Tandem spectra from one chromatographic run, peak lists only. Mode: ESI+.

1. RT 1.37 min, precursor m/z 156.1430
70.0675 27
72.0471 17
77.0442 24
79.0586 17
82.0673 45
86.0639 19
87.0710 71
88.0800 6
89.0395 12
90.0528 6
91.0549 30
91.1069 6
94.0753 8
96.0858 24
98.1025 36
100.0760 5
101.0452 11
102.0475 40
105.0349 5
115.0567 100
116.0521 6
120.0810 6
127.0432 13
127.0568 54
127.1291 6
128.0660 66
129.0702 21
130.0687 23
135.1347 5
141.0742 24
142.0750 20
143.0806 20
144.0838 23
151.0561 21
152.0665 13
153.0701 13

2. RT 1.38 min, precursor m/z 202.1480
69.0719 13
70.0685 100
72.0839 37
82.0678 24
84.0842 12
86.0635 22
86.1007 18
87.0695 15
91.0564 15
94.0672 23
96.0895 12
100.0798 42
103.0307 12
108.0845 13
110.0628 10
117.9190 10
120.0848 20
123.1025 12
127.0564 14
128.1482 17
130.0700 21
131.0747 12
143.0769 13
150.0530 21
151.0587 11
156.1422 33
160.1150 16
173.0744 17
174.0860 16
174.0975 11
176.0621 16
177.0620 11
178.0667 11
186.0453 10
189.0719 14
200.0640 14

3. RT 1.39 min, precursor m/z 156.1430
70.0727 8
76.0293 6
79.0573 25
80.0557 10
81.0598 13
81.0724 13
82.0688 22
86.0641 23
87.0678 34
88.0767 9
91.0606 13
96.0854 8
98.0654 8
98.0995 31
99.1007 8
100.0777 10
102.0522 9
108.0770 5
115.0564 100
116.0637 21
116.1224 5
117.0648 16
117.0882 7
121.0921 5
126.0532 10
127.0617 20
128.0507 20
128.0638 56
129.0732 19
130.0736 22
141.0725 42
142.0756 29
144.0942 5
151.0643 8
152.0651 8
156.1444 10

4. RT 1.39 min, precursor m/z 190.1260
77.0411 8
79.0580 6
80.0530 6
91.0571 27
93.0741 6
94.0665 7
103.0559 6
104.0496 6
105.0724 12
106.0695 34
107.0761 26
115.0542 8
117.0619 8
117.0771 4
118.0691 41
119.0753 31
120.0841 89
121.0918 23
122.0989 13
130.0679 7
131.0736 5
132.0837 9
134.1003 100
135.1032 5
144.0871 5
146.0756 4
148.0819 5
148.1145 16
149.1225 4
151.0572 16
158.0996 16
159.1054 8
163.0595 4
165.0742 6
178.0847 6
179.0854 4

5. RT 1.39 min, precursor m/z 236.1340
77.0414 9
79.0568 6
87.0702 7
91.0573 41
92.0631 7
103.0571 35
104.0583 8
105.0703 12
106.0685 23
107.0518 5
107.0768 31
108.0818 14
115.0564 7
118.0686 67
119.0756 100
120.0835 39
121.0904 8
122.0998 63
123.1037 10
128.0653 9
129.0725 6
130.0686 9
132.0842 10
143.0792 6
144.0866 5
147.1062 8
150.1301 12
152.0666 9
153.0735 9
156.0845 7
158.0957 7
160.1156 10
165.0749 7
172.1162 8
179.0889 7
191.0889 6

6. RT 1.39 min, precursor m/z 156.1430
56.0523 8
70.0687 35
72.0489 11
77.0460 26
80.0528 19
81.0569 9
81.0756 13
82.0672 30
86.0606 42
87.0735 14
89.0404 27
91.0611 10
92.0518 8
93.0687 12
94.0684 8
96.0840 9
98.0570 21
98.0954 43
98.9631 8
102.0471 9
103.0576 9
115.0571 100
116.0645 36
117.0571 10
121.0919 8
127.0573 59
128.0658 80
129.0723 50
130.0685 34
131.0471 8
131.0788 9
139.0592 9
141.0723 66
142.0778 14
143.0747 9
152.0648 13

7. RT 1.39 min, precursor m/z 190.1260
77.0407 14
79.0592 4
80.0542 5
91.0582 24
93.0696 3
94.0689 4
103.0583 6
105.0757 5
106.0433 4
106.0678 36
107.0755 30
108.0783 4
117.0679 10
118.0671 33
119.0753 18
120.0841 76
121.0900 32
122.0978 11
130.0742 10
131.0798 4
132.0857 13
133.0871 3
134.1000 100
135.1024 12
144.0829 4
148.1163 24
149.1238 3
150.0490 4
151.0567 14
152.0630 4
158.1025 5
163.0620 4
164.0594 6
165.0755 4
178.0824 5
188.0632 7

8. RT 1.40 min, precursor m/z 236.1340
77.0408 13
91.0581 37
92.0607 7
103.0564 21
104.0512 13
105.0722 9
106.0706 14
107.0754 13
108.0836 13
117.0611 5
118.0683 66
119.0758 100
120.0832 40
121.0911 5
122.0991 98
123.1046 9
128.0654 7
129.0723 11
130.0699 6
131.0751 5
132.0806 7
134.1004 5
135.1086 5
136.1152 5
140.0555 5
150.1293 12
152.0651 6
153.0711 11
156.0869 6
160.1150 6
165.0730 10
166.0763 6
167.0868 5
172.1185 6
178.0808 7
179.0905 6

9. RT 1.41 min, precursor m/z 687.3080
86.0981 6
98.9866 6
105.0720 4
140.1092 7
141.0204 6
159.0976 4
166.0748 4
169.0489 6
169.1057 4
173.0261 7
195.0101 4
201.1274 5
203.0572 9
213.0997 5
217.1259 6
239.1145 4
243.1073 6
269.0669 5
301.0558 8
303.0741 100
304.0872 9
313.1848 8
381.1198 4
389.2142 15
407.2270 97
408.2343 21
409.2403 21
410.2449 7
521.1738 14
522.1644 4
569.2802 38
570.2821 15
669.2814 6
669.3113 15
670.2957 14
687.3099 97

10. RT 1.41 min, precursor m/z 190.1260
77.0416 11
79.0559 9
91.0577 24
93.0705 8
94.0707 10
103.0552 7
104.0524 8
105.0716 8
106.0675 41
107.0770 23
108.0841 7
115.0575 11
117.0639 9
118.0687 37
119.0764 25
120.0837 97
121.0898 18
122.0971 16
129.0746 4
130.0704 7
132.0836 22
134.0999 100
135.1001 6
144.0831 6
146.1027 4
148.1143 18
150.0512 5
151.0557 5
152.0646 4
156.0884 6
158.1024 4
159.1044 6
165.0748 8
174.0981 13
175.1014 5
178.0826 6

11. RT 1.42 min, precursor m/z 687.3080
70.0684 4
86.0997 6
93.0705 5
95.0474 3
98.9882 4
136.1232 4
140.1075 6
141.0198 9
143.0893 5
169.1433 8
185.1265 8
199.1830 7
203.0564 10
217.1274 5
243.1091 5
284.2055 4
301.0554 12
303.0744 80
304.0819 8
363.2031 4
389.2171 15
390.2185 6
391.2215 5
407.2259 86
408.2270 25
409.2409 22
410.2429 5
425.2324 6
489.2763 4
521.1664 7
522.1767 4
569.2830 47
570.2781 12
669.2954 20
670.3033 10
687.3087 100

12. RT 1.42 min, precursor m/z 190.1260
77.0421 10
91.0572 32
94.0675 6
103.0577 10
104.0537 11
105.0708 10
106.0678 36
107.0737 14
108.0866 6
115.0577 14
117.0601 14
118.0680 61
119.0766 34
120.0843 72
121.0908 31
122.0999 14
130.0652 8
131.0769 6
132.0839 18
133.0910 5
134.1000 100
135.1049 7
144.0836 11
146.0989 12
147.1061 8
148.1161 26
149.1226 6
150.0469 5
151.0569 8
158.1021 5
159.1100 5
160.0803 7
165.0727 7
174.0962 18
175.0981 6
178.0835 10

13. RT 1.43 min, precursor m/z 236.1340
91.0585 10
102.0481 4
103.0576 18
104.0505 5
104.0652 6
105.0725 5
106.0691 7
107.0737 6
115.0558 6
117.0643 10
118.0671 100
119.0760 99
120.0829 26
121.0890 4
122.1010 22
123.0992 4
127.0572 3
128.0632 8
129.0694 5
130.0655 4
131.0717 3
132.0789 3
144.0849 3
146.0977 4
149.1283 3
150.1331 3
153.0706 3
154.0708 4
155.0871 3
156.0828 8
157.0954 3
160.1168 4
165.0717 5
172.1148 9
190.1275 8
191.1288 3

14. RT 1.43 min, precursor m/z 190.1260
77.0395 11
79.0572 10
91.0566 46
92.0559 6
103.0574 17
104.0555 8
105.0724 15
106.0701 41
107.0763 18
115.0566 10
117.0618 19
118.0684 58
119.0779 34
120.0842 85
121.0910 21
122.0980 19
128.0630 9
130.0709 10
131.0754 9
132.0856 25
133.0901 6
134.0999 100
135.1031 7
146.1004 14
147.1056 12
148.1132 11
150.0492 10
152.0666 10
156.0835 7
158.0996 8
159.0724 7
160.0783 15
165.0738 8
174.0959 44
175.1006 7
178.0825 7

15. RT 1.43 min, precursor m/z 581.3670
70.0672 25
91.0559 23
95.0536 22
105.0732 42
109.0681 23
119.0858 30
120.0854 23
121.0643 23
128.0673 17
131.0909 24
135.0476 32
136.1160 64
142.0808 22
143.0871 22
147.0830 32
147.1184 26
157.1067 44
158.1015 30
159.1229 22
162.0988 42
164.1092 24
169.1028 18
170.1155 20
172.1156 28
173.0978 19
181.1017 30
182.1202 100
200.1465 18
209.1382 36
212.1113 33
241.1630 16
252.1370 16
254.1239 20
268.1754 16
286.1800 16
438.2931 16

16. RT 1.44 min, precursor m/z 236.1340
77.0416 6
79.0564 9
86.0635 3
91.0559 35
92.0608 8
102.0501 3
103.0564 34
104.0512 4
104.0659 5
105.0719 9
106.0692 8
107.0515 4
107.0772 6
115.0573 9
117.0601 3
117.0727 3
118.0682 77
119.0758 100
120.0824 30
121.0877 5
122.1009 17
128.0631 4
129.0730 6
130.0688 4
131.0721 2
136.1134 3
150.1286 2
152.0671 5
153.0713 3
156.0845 7
157.0820 4
165.0747 7
172.1122 5
178.0821 4
190.1279 5
191.1321 2

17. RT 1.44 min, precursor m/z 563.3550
70.0681 25
79.0582 17
91.0566 21
94.0663 35
105.0742 43
122.0633 23
135.0828 23
136.1163 39
143.0882 62
144.0897 20
145.1042 24
146.1022 25
147.0751 17
155.0896 27
157.1022 56
162.0935 19
162.1359 20
169.1039 21
174.0950 39
174.1407 21
181.1032 30
182.1201 54
186.1020 18
188.1114 29
193.1065 27
200.1096 21
222.1043 18
223.1491 28
224.1504 30
226.1225 17
251.1418 23
259.1016 20
270.1579 100
271.1593 21
336.2126 18
449.2743 18

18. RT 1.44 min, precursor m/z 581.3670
70.0687 25
79.0595 20
81.0750 16
94.0724 16
105.0748 71
119.0887 38
129.0717 19
131.0869 29
136.1141 17
143.0892 23
144.0792 15
145.1048 35
146.1089 23
147.0808 16
147.1207 28
155.0883 29
156.1426 20
157.1038 36
158.0999 22
160.1181 20
162.1000 34
164.1066 25
169.1043 35
175.1089 29
182.1225 100
183.1204 26
184.1225 16
195.1177 31
199.1482 19
210.1253 37
214.1243 17
223.1540 16
226.1671 30
251.1411 19
270.1535 19
272.1307 18

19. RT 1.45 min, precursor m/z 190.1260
77.0424 9
79.0570 8
91.0572 42
93.0728 8
103.0564 9
105.0716 13
106.0683 36
107.0771 31
108.0830 11
115.0585 12
117.0640 21
118.0677 48
119.0760 41
120.0843 82
121.0915 24
122.0977 14
129.0728 7
130.0695 12
131.0758 9
132.0839 32
133.0902 7
134.0999 100
135.1017 11
144.0856 5
145.1064 6
146.1000 16
147.1076 11
148.1164 12
149.1241 8
158.0993 6
159.0723 8
159.1084 5
160.0801 18
174.0956 35
175.1021 7
178.0824 5

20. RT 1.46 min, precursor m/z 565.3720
70.0676 49
105.0739 26
108.0839 26
117.0700 36
119.0897 91
128.0660 31
131.0879 39
136.1159 50
141.0740 27
143.0921 26
145.1028 59
147.1218 33
155.0875 56
157.1059 41
159.1158 48
160.0790 31
164.1095 44
169.1032 41
182.1227 100
183.1165 54
185.1345 31
188.1083 35
197.0999 33
197.1296 36
200.1109 26
209.1315 41
211.1172 42
211.1527 35
225.1683 40
234.1180 36
235.1466 31
253.1633 38
270.1499 31
271.1575 48
286.1435 33
451.3082 34

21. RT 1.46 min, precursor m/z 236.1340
77.0414 10
79.0576 7
91.0570 34
92.0617 5
93.0734 3
103.0575 24
104.0551 9
105.0722 10
106.0665 4
107.0773 4
108.0844 2
116.0611 2
118.0682 62
119.0763 100
120.0831 27
121.0867 4
122.0990 8
127.0574 3
128.0660 5
129.0748 4
130.0681 3
131.0798 3
154.0819 4
155.0805 2
156.0836 8
157.0920 11
161.1151 4
165.0762 3
166.0774 4
167.0845 3
172.1177 3
178.0825 4
179.0852 5
181.1087 4
190.1264 7
193.0837 5

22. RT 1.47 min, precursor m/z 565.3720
70.0673 48
79.0568 26
91.0583 53
94.0662 49
105.0763 30
119.0901 33
120.0849 27
122.0643 37
129.0718 28
131.0905 64
142.0796 30
143.0905 34
148.1232 28
155.0910 48
157.1025 44
162.0955 43
164.1068 32
167.0942 29
169.1068 46
181.1035 30
182.1227 100
183.1210 45
185.1343 24
188.1105 35
197.1351 34
211.1533 52
212.1076 31
214.1328 24
225.1310 27
225.1664 83
234.1161 42
235.1167 28
235.1478 25
253.1628 64
271.1585 24
303.1776 30

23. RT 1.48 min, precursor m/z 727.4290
70.0686 51
105.0746 17
119.0895 14
122.0624 10
131.0892 12
133.1045 18
136.1147 30
143.0896 14
145.1049 23
155.0883 12
157.1053 22
162.0964 11
164.1114 19
169.1050 23
173.1358 10
182.1219 100
183.1211 29
184.1357 43
185.1385 11
197.1009 10
197.1373 10
209.1343 14
211.1175 14
211.1532 18
225.1689 30
234.1178 30
235.1528 22
253.1640 80
254.1653 17
260.1327 18
270.1930 19
271.1904 10
384.2588 11
451.3023 35
452.3040 12
565.3689 12

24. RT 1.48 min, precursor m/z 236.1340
77.0426 7
79.0574 9
91.0564 55
92.0605 7
103.0588 24
105.0714 13
107.0762 13
108.0807 9
118.0679 100
119.0767 93
120.0854 28
121.0910 8
122.0992 21
123.0999 8
125.0741 6
129.0731 8
130.0715 11
131.0882 10
133.0875 13
134.1012 6
136.0785 9
137.1088 12
141.0720 7
152.0634 10
153.0723 9
154.9056 8
156.0816 8
157.0971 11
165.0760 9
166.0773 14
167.0911 9
178.0815 13
179.0885 7
181.1066 7
190.0830 10
190.1247 6

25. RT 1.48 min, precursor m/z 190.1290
77.0421 12
79.0569 3
80.0507 3
91.0574 18
92.0569 6
93.0742 5
94.0679 8
104.0506 5
105.0707 7
106.0689 37
107.0750 19
108.0822 6
115.0578 6
117.0653 12
118.0687 25
119.0764 17
120.0842 87
121.0907 26
122.0992 13
128.0634 5
132.0836 12
133.0920 6
134.0996 100
135.1027 8
144.0833 6
148.1141 20
149.1198 5
151.0592 7
158.1014 6
159.0921 3
159.1104 4
160.0815 3
165.0741 4
174.0945 9
178.0820 3
187.0587 3

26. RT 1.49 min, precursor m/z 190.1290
77.0412 9
79.0565 6
91.0568 25
92.0525 8
93.0617 3
93.0745 3
94.0689 9
103.0593 4
104.0619 4
105.0746 6
106.0679 35
107.0761 22
108.0817 7
115.0564 8
117.0649 4
118.0686 21
119.0742 16
120.0835 89
121.0900 28
122.0981 14
123.1074 3
132.0848 8
133.0915 7
134.0998 100
135.1043 11
144.0842 3
146.1029 3
148.1167 13
149.1219 4
150.0509 4
151.0551 6
158.1012 3
159.1088 6
165.0780 3
174.0922 4
178.0813 5

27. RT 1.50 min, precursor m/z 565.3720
70.0685 43
91.0573 25
107.0893 22
119.0900 56
122.0634 47
131.0880 22
134.1084 21
136.1163 56
142.0839 25
143.0885 37
144.0895 19
145.1005 22
150.1365 22
155.0924 20
157.1048 39
158.1068 21
159.1177 43
160.0804 22
164.1097 19
169.1067 45
173.0972 21
182.1219 100
183.1201 51
186.0926 30
193.1080 25
195.1188 42
196.1255 21
207.1210 21
211.1552 30
212.1130 34
225.1718 50
234.1157 22
240.1406 25
252.1414 27
253.1667 40
260.1450 21

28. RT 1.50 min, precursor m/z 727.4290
70.0681 41
105.0733 12
119.0894 12
121.0685 7
122.0660 9
131.0896 17
136.1156 21
143.0889 12
145.1036 17
147.1203 10
155.0893 7
157.1063 18
159.1205 11
164.1107 15
169.1062 12
171.1208 11
181.1063 10
182.1222 100
183.1218 29
184.1355 38
193.1050 9
197.1352 8
201.1248 7
209.1368 7
211.1140 15
211.1525 23
225.1695 30
234.1182 20
235.1543 24
253.1630 66
254.1649 15
260.1352 12
270.1892 9
274.1483 10
451.3006 19
452.3011 11

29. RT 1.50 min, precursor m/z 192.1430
77.0437 8
79.0572 4
80.0547 3
91.0566 19
92.0523 7
93.0618 6
94.0691 10
103.0563 3
104.0566 3
105.0722 12
106.0696 26
107.0758 29
108.0835 6
115.0589 5
117.0606 7
117.0724 4
118.0720 16
119.0354 5
119.0754 9
120.0839 62
121.0891 11
122.0982 13
132.0854 7
134.1000 100
135.1025 13
143.0677 4
148.1126 11
151.0575 4
152.0633 4
158.0980 4
159.1094 6
164.0607 3
165.0735 8
167.0744 4
189.0727 3
190.0760 4

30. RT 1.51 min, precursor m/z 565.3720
70.0662 38
84.0824 45
93.0730 31
94.0715 24
105.0733 55
119.0906 36
122.0652 24
129.0749 37
130.0765 25
131.0905 34
132.0950 25
133.1057 53
136.1158 52
141.0720 24
142.0810 25
143.0899 35
145.1068 62
146.1090 25
155.0901 33
157.1060 65
161.1345 27
164.1096 42
170.1053 35
171.1188 31
173.1368 24
182.1211 100
183.1189 71
186.0998 37
193.1066 31
211.1174 30
211.1555 52
225.1692 45
238.1349 47
240.1414 28
253.1627 54
254.1129 28
